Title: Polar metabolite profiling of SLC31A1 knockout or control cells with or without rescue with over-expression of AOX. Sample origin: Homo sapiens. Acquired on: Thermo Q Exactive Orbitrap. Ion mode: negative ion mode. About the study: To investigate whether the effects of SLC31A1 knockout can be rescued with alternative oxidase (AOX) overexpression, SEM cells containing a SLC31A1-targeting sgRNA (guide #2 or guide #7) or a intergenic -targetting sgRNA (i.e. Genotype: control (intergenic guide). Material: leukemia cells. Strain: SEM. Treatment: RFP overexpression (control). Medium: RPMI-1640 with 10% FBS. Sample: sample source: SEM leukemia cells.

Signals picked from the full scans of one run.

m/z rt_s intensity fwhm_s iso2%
155.967 211 2.3e6 34 -
395.180 212 1.8e6 3 -
122.991 214 4.3e7 13 -
197.977 214 1.7e6 15 -
257.866 215 2.0e6 5 -
258.093 217 4.4e6 8 -
138.968 217 1.7e6 15 -
258.010 218 5.9e6 9 -
258.977 218 5.2e6 12 -
394.760 218 2.7e6 10 -
123.056 218 2.2e6 35 -
154.996 220 2.0e6 16 -
122.991 221 4.5e7 7 -
153.993 221 9.0e6 6 -
106.996 221 3.8e6 7 -
395.035 222 2.7e6 22 -
394.945 223 8.7e6 7 -
258.092 223 5.0e6 5 -
226.009 223 3.4e6 21 -
395.174 223 3.2e6 5 -
257.868 223 3.1e6 5 -
394.750 223 2.2e6 5 -
262.987 224 2.0e6 21 -
106.996 226 3.3e6 4 -
352.981 226 2.5e6 22 -
307.004 226 2.5e6 16 -
215.988 226 1.9e6 34 -
277.990 226 1.8e6 7 -
257.937 226 1.6e6 14 -
153.067 227 2.4e6 41 -
154.995 227 2.4e6 16 -
153.989 228 2.3e6 9 -
188.984 228 1.6e6 10 -
395.187 230 1.8e6 9 -
257.963 230 6.2e6 27 -
201.021 230 2.2e6 25 -
175.982 230 1.7e6 7 -
261.974 231 3.9e6 7 -
112.987 231 2.0e6 9 -
168.046 231 1.5e6 28 -
258.018 233 2.4e6 22 -
153.993 233 1.1e7 7 -
258.096 233 2.9e6 7 -
189.992 233 2.0e6 34 -
257.872 234 5.9e6 10 -
122.991 234 5.4e7 13 -
394.758 234 3.7e6 9 -
258.977 236 6.0e6 15 -
212.984 236 5.7e6 100 -
106.996 236 4.8e6 10 -
123.994 236 4.6e6 105 -
395.168 236 2.7e6 10 -
111.994 236 1.6e6 25 -
395.051 237 1.8e6 15 -
306.957 237 1.7e6 35 -
394.945 237 1.1e7 7 -
124.994 237 1.0e7 115 -
154.996 239 2.3e6 15 -
153.993 240 9.6e6 4 -
94.996 240 3.3e6 31 -
138.980 242 2.2e6 6 -
200.013 242 1.9e6 29 -
194.011 242 1.8e6 7 -
257.864 243 2.0e6 4 -
87.997 243 2.9e6 16 -
257.875 245 4.4e6 4 -
258.095 246 5.1e6 6 -
154.995 246 2.9e6 15 -
184.023 246 2.4e6 49 -
379.008 246 2.0e6 15 -
164.989 248 3.5e6 177 -
229.016 248 2.5e6 23 -
241.974 248 1.9e6 9 -
234.970 248 1.7e6 4 -
122.991 249 5.6e7 12 -
153.993 249 1.0e7 9 -
258.091 249 6.6e6 3 -
189.979 249 1.7e6 10 -
262.983 252 2.9e6 4 -
274.980 252 8.3e6 96 -
228.979 252 8.0e6 91 -
258.000 252 7.2e6 47 -
151.981 252 6.5e6 52 -
201.021 252 4.0e6 78 -
197.977 252 2.4e6 16 -
108.003 252 1.9e6 13 -
139.023 252 1.8e6 38 -
198.002 254 4.6e6 9 -
139.985 254 3.6e6 84 -
87.996 254 3.0e6 12 -
212.018 254 2.2e6 59 -
200.984 254 1.5e6 7 -
122.991 255 5.3e7 6 -
153.993 255 1.1e7 6 -
229.959 256 5.0e6 83 -
214.987 256 4.2e6 97 -
261.974 256 3.8e6 21 -
307.003 256 3.1e6 16 -
153.988 256 2.6e6 28 -
168.046 256 2.1e6 25 -
